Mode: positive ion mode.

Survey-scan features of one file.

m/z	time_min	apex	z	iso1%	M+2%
169.978	9.59	1.6e1	-	-	-
186.960	9.60	5.0e1	-	-	-
182.962	9.61	1.4e1	-	-	-
111.981	9.63	2.3e1	-	-	-
100.011	9.64	8.8e0	-	-	-
158.002	9.65	1.2e1	-	-	-
241.887	9.66	1.6e1	-	-	-
130.968	9.67	4.5e1	-	-	-
158.008	9.68	1.3e1	-	-	-
154.989	9.69	2.2e1	-	-	-
112.961	9.69	1.5e1	-	-	-
186.959	9.71	4.5e1	-	-	-
111.985	9.71	1.7e1	-	-	-
110.019	9.74	3.0e1	-	-	-
113.016	9.74	1.2e1	-	-	-
100.506	9.77	1.9e1	-	-	-
169.983	9.77	1.6e1	-	-	-
112.516	9.77	1.0e1	-	-	-
139.991	9.78	2.3e1	-	-	-
241.884	9.79	1.7e1	-	-	-
143.960	9.79	1.5e1	-	-	-
141.961	9.81	4.4e1	-	-	-
110.016	9.81	2.9e1	-	-	-
112.961	9.81	8.1e0	-	-	-
115.965	9.82	2.2e1	-	-	-
142.988	9.82	8.1e0	-	-	-
154.989	9.83	2.6e1	-	-	-
159.965	9.83	1.4e1	-	-	-
158.002	9.84	1.4e1	-	-	-
112.955	9.84	1.0e1	-	-	-
154.997	9.85	1.6e1	-	-	-
236.942	9.85	1.0e1	-	-	-
182.981	9.87	1.9e1	-	-	-
186.962	9.88	4.1e1	-	-	-
139.989	9.88	3.0e1	-	-	-
183.083	9.88	2.0e1	-	-	-
258.892	9.88	1.4e1	-	-	-
117.937	9.88	8.8e0	-	-	-
387.187	9.89	9.1e0	-	-	-
111.520	9.90	1.9e1	-	-	-
141.000	9.90	1.4e1	-	-	-
114.968	9.90	9.1e0	-	-	-
241.891	9.91	1.6e1	-	-	-
115.966	9.92	2.5e1	-	-	-
111.985	9.93	1.9e1	-	-	-
303.879	9.93	9.1e0	-	-	-
113.013	9.94	1.0e1	-	-	-
159.965	9.95	1.2e1	-	-	-
171.994	9.96	1.1e1	-	-	-
110.019	9.98	3.2e1	-	-	-
183.086	9.98	1.5e1	-	-	-
143.960	10.00	1.5e1	-	-	-
117.961	10.00	1.0e1	-	-	-
460.269	10.03	3.8e1	-	-	-
446.243	10.03	1.5e1	-	-	-
415.216	10.04	2.5e1	-	-	-
112.959	10.04	1.6e1	-	-	-
113.016	10.04	1.1e1	-	-	-
153.987	10.05	9.1e0	-	-	-
184.987	10.05	1.8e1	-	-	-
461.270	10.05	1.1e1	-	-	-
186.958	10.07	4.1e1	-	-	-
169.980	10.09	1.5e1	-	-	-
140.996	10.09	9.2e0	-	-	-
154.991	10.11	2.4e1	-	-	-
111.986	10.11	2.8e1	-	-	-
346.296	10.11	2.6e1	-	-	-
360.302	10.11	2.4e1	-	-	-
159.971	10.11	1.1e1	-	-	-
141.961	10.12	4.5e1	-	-	-
143.964	10.12	1.3e1	-	-	-
165.991	10.13	1.1e1	-	-	-
158.006	10.15	1.2e1	-	-	-
141.986	10.16	1.5e1	-	-	-
114.973	10.16	9.5e0	-	-	-
186.962	10.16	4.7e1	-	-	-
113.019	10.16	8.1e0	-	-	-
446.251	10.18	8.3e0	-	-	-
158.004	10.19	1.1e1	-	-	-
113.014	10.20	8.9e0	-	-	-
730.275	10.22	1.5e1	-	-	-
497.308	10.23	2.7e1	-	-	-
139.022	10.23	8.1e0	-	-	-
346.295	10.24	3.4e1	-	-	-
143.962	10.24	1.6e1	-	-	-
110.520	10.24	1.0e1	-	-	-
258.891	10.24	1.0e1	-	-	-
261.224	10.25	1.5e1	-	-	-
368.152	10.25	9.1e0	-	-	-
139.989	10.26	2.7e1	-	-	-
111.980	10.26	1.7e1	-	-	-
367.146	10.27	1.3e1	-	-	-
694.398	10.27	2.4e1	-	-	-
112.964	10.30	1.6e1	-	-	-
169.980	10.30	1.4e1	-	-	-
111.987	10.31	2.4e1	-	-	-
115.969	10.31	2.1e1	-	-	-
140.998	10.31	1.3e1	-	-	-
404.337	10.33	3.1e1	-	-	-
165.988	10.33	1.0e1	-	-	-
158.009	10.34	1.3e1	-	-	-
154.991	10.35	2.3e1	-	-	-
112.956	10.35	1.4e1	-	-	-
141.960	10.36	4.7e1	-	-	-
115.965	10.36	2.0e1	-	-	-
101.070	10.36	9.0e0	-	-	-
476.281	10.37	3.3e1	-	-	-
184.982	10.37	2.0e1	-	-	-
113.017	10.37	1.2e1	-	-	-
477.291	10.38	1.1e1	-	-	-
186.960	10.38	3.7e1	-	-	-
111.985	10.39	1.8e1	-	-	-
112.518	10.39	1.4e1	-	-	-
382.267	10.40	2.1e1	-	-	-
360.307	10.40	1.2e1	-	-	-
519.325	10.41	3.2e1	-	-	-
139.992	10.41	2.3e1	-	-	-
112.964	10.41	1.2e1	-	-	-
139.990	10.43	3.3e1	-	-	-
520.274	10.44	2.5e1	-	-	-
659.370	10.44	1.8e1	-	-	-
113.015	10.44	1.7e1	-	-	-
111.520	10.49	2.5e1	-	-	-
730.288	10.49	2.9e1	1	55	-
368.147	10.50	1.1e1	-	-	-
158.000	10.50	1.1e1	-	-	-
659.358	10.50	1.0e1	-	-	-
694.398	10.52	2.4e1	-	-	-
158.005	10.52	1.5e1	-	-	-
261.229	10.52	1.1e1	-	-	-
142.963	10.54	9.1e0	-	-	-
730.288	10.55	2.9e1	-	-	-
117.962	10.55	1.0e1	-	-	-
186.958	10.56	3.4e1	-	-	-
694.408	10.56	2.3e1	-	-	-
112.518	10.56	1.7e1	-	-	-
141.962	10.57	4.4e1	-	-	-
694.397	10.57	2.3e1	-	-	-
165.987	10.57	1.3e1	-	-	-
293.210	10.57	1.0e1	-	-	-
275.198	10.57	8.1e0	-	-	-
115.967	10.58	2.8e1	-	-	-
335.261	10.60	3.0e1	-	-	-
115.963	10.60	1.8e1	-	-	-
159.965	10.60	1.0e1	-	-	-
236.942	10.60	9.1e0	-	-	-
158.007	10.60	1.3e1	-	-	-
101.069	10.60	8.9e0	-	-	-
186.963	10.61	4.1e1	-	-	-
617.259	10.61	8.1e0	-	-	-
140.994	10.63	1.4e1	-	-	-
169.980	10.63	1.1e1	-	-	-
243.892	10.64	1.0e1	-	-	-
112.963	10.65	1.2e1	-	-	-
114.972	10.65	1.1e1	-	-	-
293.216	10.65	8.1e0	-	-	-
335.254	10.67	2.1e1	-	-	-
476.275	10.68	3.6e1	-	-	-
477.287	10.68	1.0e1	-	-	-
141.964	10.69	4.5e1	-	-	-
111.981	10.70	1.7e1	-	-	-
154.995	10.71	1.2e1	-	-	-
335.257	10.73	1.3e1	-	-	-
184.982	10.74	2.3e1	-	-	-
113.018	10.75	1.2e1	-	-	-
182.986	10.76	1.5e1	-	-	-
141.964	10.79	4.6e1	-	-	-
114.969	10.79	1.1e1	-	-	-
137.967	10.79	8.1e0	-	-	-
112.960	10.81	1.2e1	-	-	-
100.012	10.81	9.9e0	-	-	-
128.954	10.82	3.6e1	-	-	-
111.986	10.82	2.0e1	-	-	-
158.004	10.82	1.0e1	-	-	-
128.950	10.83	3.0e1	-	-	-
186.958	10.85	3.5e1	-	-	-
110.018	10.85	3.1e1	-	-	-
519.330	10.85	2.5e1	-	-	-
117.961	10.85	8.1e0	-	-	-
141.961	10.86	4.8e1	-	-	-
143.964	10.87	2.3e1	-	-	-
142.996	10.87	8.1e0	-	-	-
100.508	10.89	3.1e1	-	-	-
241.882	10.90	1.7e1	-	-	-
128.953	10.91	3.5e1	-	-	-
140.995	10.91	1.5e1	-	-	-
115.966	10.93	2.6e1	-	-	-
111.978	10.93	1.4e1	-	-	-
139.989	10.94	4.0e1	-	-	-
139.021	10.94	8.6e0	-	-	-
143.960	10.95	2.6e1	-	-	-
154.993	10.95	1.8e1	-	-	-
184.985	10.98	2.5e1	-	-	-
156.992	10.98	1.1e1	-	-	-
128.953	11.03	3.2e1	-	-	-
111.983	11.03	1.7e1	-	-	-
112.517	11.04	1.5e1	-	-	-
158.000	11.04	1.1e1	-	-	-
130.009	11.04	9.1e0	-	-	-
333.241	11.06	4.5e1	1	23	-
